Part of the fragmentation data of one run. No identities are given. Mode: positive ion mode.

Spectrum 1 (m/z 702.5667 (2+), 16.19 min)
105.0698:49; 117.0696:12; 122.0960:8; 131.0852:14; 145.1013:6
159.1169:4; 184.0732:10; 187.1482:3; 355.2991:11; 356.3022:3
358.3099:100; 367.2994:3; 375.3367:22; 384.3256:65; 385.3285:24
401.3522:30; 402.3563:10; 639.5819:10

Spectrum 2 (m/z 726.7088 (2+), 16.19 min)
61.7511:4; 67.2567:4; 86.0968:5; 91.9916:10; 100.1120:50
113.7828:4; 117.1385:8; 119.8153:5; 126.1889:4; 184.0735:21
187.8812:5; 194.6237:4; 195.0359:11; 223.4749:5; 230.1367:4
270.7065:5; 279.0387:5; 290.2593:5; 300.7875:4; 302.9324:5
330.7129:5; 364.3569:23; 381.3838:100; 383.3978:6; 384.3254:8
409.6237:6; 521.4496:6; 645.6298:58

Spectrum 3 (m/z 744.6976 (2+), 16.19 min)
54.1600:4; 60.0809:16; 62.9873:6; 63.8394:5; 68.0734:5
68.5016:5; 89.4379:5; 90.8969:5; 105.0697:64; 114.8551:7
117.0698:13; 122.0963:11; 131.0857:13; 157.1008:6; 189.1860:6
250.1938:6; 355.2992:14; 358.3110:13; 382.3076:18; 384.3250:100
386.3411:73; 399.3363:23; 401.3535:41; 403.3674:17; 663.5765:13
667.6047:9; 681.5875:10; 761.3203:7

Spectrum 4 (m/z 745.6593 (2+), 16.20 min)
53.1813:6; 58.2226:7; 58.3364:6; 60.0811:7; 63.4336:7
68.7505:7; 69.2043:8; 72.0807:27; 89.1072:21; 103.2086:8
105.0696:42; 106.0732:9; 117.0698:12; 121.0632:10; 122.0959:12
131.0854:11; 146.5680:10; 184.0737:11; 278.2083:9; 324.5674:10
355.2978:14; 384.3255:100; 385.3297:37; 386.3397:29; 387.3434:31
401.3538:49; 402.3549:17; 404.3737:9; 418.3489:11; 483.0356:10
484.2726:9; 665.5958:13

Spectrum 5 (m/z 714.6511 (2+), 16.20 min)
58.0653:8; 86.0963:8; 91.9917:5; 105.0698:14; 124.9997:4
131.0856:4; 184.0733:100; 185.0764:6; 225.1635:3; 358.3096:8
384.3253:26; 386.3414:14; 401.3526:11

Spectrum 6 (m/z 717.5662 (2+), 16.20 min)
60.0809:10; 86.0965:9; 91.9917:5; 105.0698:43; 106.0733:4
117.0699:9; 120.0809:4; 122.0967:9; 124.9993:4; 131.0856:10
145.1010:4; 174.1366:3; 184.0733:100; 187.1484:3; 258.2708:3
355.3000:6; 356.2985:4; 358.3103:24; 359.3133:28; 367.2986:4
372.3239:9; 375.3384:6; 376.3376:7; 382.3107:7; 384.3251:40
385.3283:26; 386.3403:9; 387.3425:12; 399.3367:7; 400.3232:6
401.3531:16; 402.3532:12; 417.3475:5; 640.5804:5

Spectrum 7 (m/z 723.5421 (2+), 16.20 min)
59.0493:8; 60.1649:7; 63.4044:7; 64.6151:7; 77.4185:7
86.0964:25; 92.8148:8; 93.8071:7; 113.2158:8; 144.1012:10
146.9816:28; 148.7665:10; 163.7005:10; 184.0735:100; 240.4880:9
365.5693:9; 540.4742:69; 664.4674:12

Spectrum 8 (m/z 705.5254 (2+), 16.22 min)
86.0963:5; 105.0700:12; 106.0733:7; 124.9996:3; 184.0733:100
185.0763:13; 358.3087:4; 359.3124:15; 360.3160:13; 361.3195:5
377.3416:3; 385.3276:10; 386.3323:10; 387.3356:5; 402.3555:3
403.3566:5; 404.3611:4

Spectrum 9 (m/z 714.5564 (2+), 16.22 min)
58.0652:8; 86.0962:10; 105.0699:11; 124.9997:4; 131.0851:3
184.0732:100; 185.0764:6; 358.3097:4; 384.3255:21; 386.3417:8
401.3535:9; 415.3739:3

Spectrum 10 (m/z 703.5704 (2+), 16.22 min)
95.0854:4; 105.0697:79; 106.0731:19; 117.0696:18; 118.0730:5
122.0962:13; 131.0855:20; 132.0887:8; 145.1013:9; 146.1049:3
184.0739:8; 187.1481:3; 201.1638:3; 355.2997:11; 356.3016:13
358.3098:100; 359.3130:99; 368.3002:4; 375.3362:26; 376.3398:26
384.3255:57; 385.3288:92; 386.3314:19; 401.3517:31; 402.3551:43
403.3592:11; 640.5850:20; 667.6014:4

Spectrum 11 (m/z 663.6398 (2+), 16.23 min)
100.1121:56; 117.1388:11; 364.3578:23; 381.3835:100; 495.2622:6
645.6282:30

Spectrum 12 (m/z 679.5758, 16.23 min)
100.1120:15; 114.8642:4; 184.0733:19; 270.2064:5; 355.8106:5
357.1689:6; 379.3704:9; 381.3838:14; 413.3540:5; 448.6654:5
484.5270:6; 493.2606:5; 643.6124:9; 679.5742:100

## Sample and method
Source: Homo sapiens
Instrument: Thermo Q Exactive Orbitrap
Preparation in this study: Cells washed with saline, scraped into cold methanol with internal standards; polar lipids analysed on a C18 column (A549 also on C30), positive mode, Q Exactive Orbitrap, full scan 220-2500 m/z at 140,000 resolution.
Sample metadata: genotype: wild type; strain: A549; time: 24 hours; method: reversed phase C30, positive mode; material: lung cancer cells
Dataset: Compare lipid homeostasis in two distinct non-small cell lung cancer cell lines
